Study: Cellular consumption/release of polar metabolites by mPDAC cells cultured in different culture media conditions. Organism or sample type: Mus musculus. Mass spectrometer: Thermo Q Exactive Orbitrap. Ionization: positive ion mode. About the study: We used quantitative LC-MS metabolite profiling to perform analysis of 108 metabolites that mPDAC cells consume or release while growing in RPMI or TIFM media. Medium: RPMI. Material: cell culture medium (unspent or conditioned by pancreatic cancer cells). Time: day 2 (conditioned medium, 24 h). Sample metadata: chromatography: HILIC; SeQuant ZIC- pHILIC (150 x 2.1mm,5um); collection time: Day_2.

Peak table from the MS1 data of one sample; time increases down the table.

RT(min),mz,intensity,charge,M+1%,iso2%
11.65,222.118,6.3e4,-,-,-
11.65,257.107,5.8e4,-,-,-
11.65,419.316,5.4e4,-,-,-
11.65,201.113,4.6e4,-,-,-
11.67,457.132,2.4e5,-,-,-
11.67,262.908,1.5e5,-,-,-
11.67,518.128,1.1e5,-,-,-
11.67,247.104,1.0e5,-,-,-
11.67,275.172,8.7e4,-,-,-
11.67,161.097,8.0e4,-,-,-
11.67,521.113,7.3e4,-,-,-
11.67,151.097,7.1e4,-,-,-
11.67,297.218,6.6e4,-,-,-
11.67,159.489,6.3e4,-,-,-
11.67,662.517,6.3e4,-,-,-
11.67,350.415,5.7e4,-,-,-
11.67,523.468,5.6e4,-,-,-
11.67,245.150,5.3e4,-,-,-
11.67,252.145,5.3e4,-,-,-
11.67,384.585,4.9e4,-,-,-
11.67,256.176,4.7e4,-,-,-
11.67,155.118,4.7e4,-,-,-
11.67,221.040,4.6e4,-,-,-
11.67,216.328,4.6e4,-,-,-
11.67,92.482,4.5e4,-,-,-
11.67,128.709,4.3e4,-,-,-
11.69,84.292,4.5e5,-,-,-
11.69,519.124,4.2e5,1,24,-
11.69,440.150,2.6e5,-,-,-
11.69,138.059,2.5e5,-,-,-
11.69,363.169,2.5e5,1,20,-
11.69,415.150,1.9e5,-,-,-
11.69,159.550,1.5e5,-,-,-
11.69,548.262,1.1e5,-,-,-
11.69,301.151,1.1e5,-,-,-
11.69,349.213,9.1e4,-,-,-
11.69,865.327,8.3e4,-,-,-
11.69,257.162,8.2e4,-,-,-
11.69,553.938,8.2e4,-,-,-
11.69,175.145,8.0e4,-,-,-
11.69,362.173,7.9e4,-,-,-
11.69,317.147,6.7e4,-,-,-
11.69,215.095,6.5e4,-,-,-
11.69,188.445,5.8e4,-,-,-
11.69,276.145,5.6e4,-,-,-
11.69,753.793,5.2e4,-,-,-
11.69,190.050,5.2e4,-,-,-
11.69,183.113,5.0e4,-,-,-
11.69,481.215,4.9e4,-,-,-
11.69,165.625,4.9e4,-,-,-
11.69,188.492,4.9e4,-,-,-
11.69,287.219,4.8e4,-,-,-
11.69,197.556,4.7e4,-,-,-
11.69,79.115,4.6e4,-,-,-
11.69,388.342,4.6e4,-,-,-
11.69,168.776,4.3e4,-,-,-
11.71,142.948,2.9e5,-,-,-
11.71,335.157,2.5e5,-,-,-
11.71,359.155,2.5e5,-,-,-
11.71,187.119,1.2e5,-,-,-
11.71,183.171,1.0e5,-,-,-
11.71,360.884,7.0e4,-,-,-
11.71,182.082,6.1e4,-,-,-
11.71,662.498,5.0e4,-,-,-
11.71,232.649,4.9e4,-,-,-
11.71,246.134,4.9e4,-,-,-
11.71,411.563,4.8e4,-,-,-
11.73,337.139,1.3e5,-,-,-
11.73,156.139,7.6e4,-,-,-
11.73,84.064,6.8e4,-,-,-
11.73,202.125,6.5e4,-,-,-
11.73,424.001,6.5e4,-,-,-
11.73,159.605,6.0e4,-,-,-
11.73,341.165,4.9e4,-,-,-
11.73,753.780,4.8e4,-,-,-
11.73,84.543,4.8e4,-,-,-
11.73,245.196,4.7e4,-,-,-
11.73,437.019,4.5e4,-,-,-
11.73,126.055,4.5e4,-,-,-
11.73,192.272,4.4e4,-,-,-
11.73,158.611,4.4e4,-,-,-
11.75,337.156,5.1e5,-,-,-
11.75,337.229,1.4e5,-,-,-
11.75,159.544,1.2e5,-,-,-
11.75,599.141,9.6e4,-,-,-
11.75,337.111,9.2e4,-,-,-
11.75,70.064,9.1e4,-,-,-
11.75,217.130,7.6e4,-,-,-
11.75,173.117,7.5e4,-,-,-
11.75,70.066,7.5e4,-,-,-
11.75,350.418,6.3e4,-,-,-
11.75,133.073,5.3e4,-,-,-
11.75,84.417,5.0e4,-,-,-
11.75,92.071,4.4e4,-,-,-
11.75,234.134,4.4e4,-,-,-
11.77,130.098,1.3e5,-,-,-
11.77,597.101,1.2e5,-,-,-
11.77,212.150,8.0e4,-,-,-
11.77,353.167,5.8e4,-,-,-
11.77,294.448,5.3e4,-,-,-
11.77,210.088,4.7e4,-,-,-
11.77,151.087,4.4e4,-,-,-
11.79,183.975,1.2e5,-,-,-
11.79,238.200,7.1e4,-,-,-
11.79,337.248,6.0e4,-,-,-
11.79,523.457,5.7e4,-,-,-
11.81,424.008,4.4e4,-,-,-
11.83,159.547,1.1e5,-,-,-
11.83,102.128,6.4e4,-,-,-
11.83,202.108,4.7e4,-,-,-
11.85,323.157,5.9e5,1,14,-
11.85,301.164,1.9e5,-,-,-
11.87,300.109,2.3e5,1,19,-
11.87,608.239,1.1e5,-,-,-
11.87,199.170,4.8e4,-,-,-
11.87,331.155,4.6e4,-,-,-
11.87,238.155,4.4e4,-,-,-
11.89,261.953,5.1e4,-,-,-
11.91,138.055,1.3e5,-,-,-
11.91,380.895,6.1e4,-,-,-
11.91,78.046,4.3e4,-,-,-
11.93,212.085,8.4e4,-,-,-
11.95,427.096,4.4e5,1,18,9
11.95,110.072,5.4e4,-,-,-
11.97,211.178,3.7e5,-,-,-
11.97,449.078,1.0e5,-,-,-
11.97,242.908,5.4e4,-,-,-
11.97,89.071,4.7e4,-,-,-
11.99,388.159,5.9e4,-,-,-
11.99,482.844,4.5e4,-,-,-
12.01,216.688,2.3e5,-,-,-
12.01,404.866,6.0e4,-,-,-
12.03,370.074,7.8e4,-,-,-
12.03,216.186,5.3e4,-,-,-
12.05,300.180,1.4e5,-,-,-
12.05,277.104,5.9e4,-,-,-
12.05,104.075,4.3e4,-,-,-
12.07,287.137,1.3e5,-,-,-
12.07,220.926,1.1e5,-,-,-
12.09,164.930,1.9e5,-,-,-
12.09,157.074,4.4e4,-,-,-
12.11,157.081,1.9e5,-,-,-
12.11,202.125,7.6e4,-,-,-
12.13,442.148,3.4e5,1,20,-
12.13,295.094,6.8e4,-,-,-
12.13,402.877,5.9e4,-,-,-
12.13,159.549,5.8e4,-,-,-
12.13,340.885,5.6e4,-,-,-
12.15,315.199,2.5e5,-,-,-
12.17,304.162,3.4e5,1,12,-
12.17,464.130,7.0e4,-,-,-
12.21,100.087,4.5e4,-,-,-
12.23,300.133,2.0e5,-,-,-
12.25,130.061,4.5e4,-,-,-
12.27,499.226,2.3e5,1,22,-
12.27,212.106,6.9e4,-,-,-
12.27,212.087,6.1e4,-,-,-
12.29,322.911,5.4e4,-,-,-
12.31,86.060,1.7e5,-,-,-
12.31,158.174,1.4e5,-,-,-
12.31,291.156,1.2e5,-,-,-
12.31,318.143,7.5e4,-,-,-
12.33,273.145,8.7e4,-,-,-
12.33,157.109,4.4e4,-,-,-
12.35,137.083,5.1e4,-,-,-
12.37,331.148,5.7e4,-,-,-
12.40,195.117,6.6e4,-,-,-
12.42,164.129,3.1e5,1,7,-
12.44,372.191,1.6e5,-,-,-
12.44,317.118,8.4e4,-,-,-
12.44,180.087,8.4e4,-,-,-
12.46,377.146,4.5e5,-,-,-
12.46,212.105,6.7e4,-,-,-
12.46,376.143,4.5e4,-,-,-
12.46,269.127,4.5e4,-,-,-
12.48,287.137,3.0e5,-,-,-
12.48,632.224,1.2e5,-,-,-
12.48,655.210,1.1e5,-,-,-
12.48,249.156,9.8e4,-,-,-
12.50,405.200,4.9e4,-,-,-
12.56,261.122,4.3e5,1,15,-
12.56,302.148,9.4e4,-,-,-
12.56,400.888,8.9e4,-,-,-
12.56,316.189,6.2e4,-,-,-
12.58,79.990,5.4e4,-,-,-
12.60,104.067,6.0e4,-,-,-
12.64,272.118,1.4e5,-,-,-
12.64,90.055,8.4e4,-,-,-
12.66,136.043,3.3e5,-,-,-
12.66,342.203,6.0e4,-,-,-
12.66,262.898,5.5e4,-,-,-
12.68,318.125,6.1e4,-,-,-
12.72,142.939,2.3e5,-,-,-
12.74,183.966,2.0e5,-,-,-
12.74,262.889,1.8e5,-,-,-
12.74,257.933,1.1e5,-,-,-
12.74,252.978,7.2e4,-,-,-
12.76,164.921,1.9e5,-,-,-
12.78,221.037,2.9e5,-,-,-
12.78,210.061,5.3e4,-,-,-
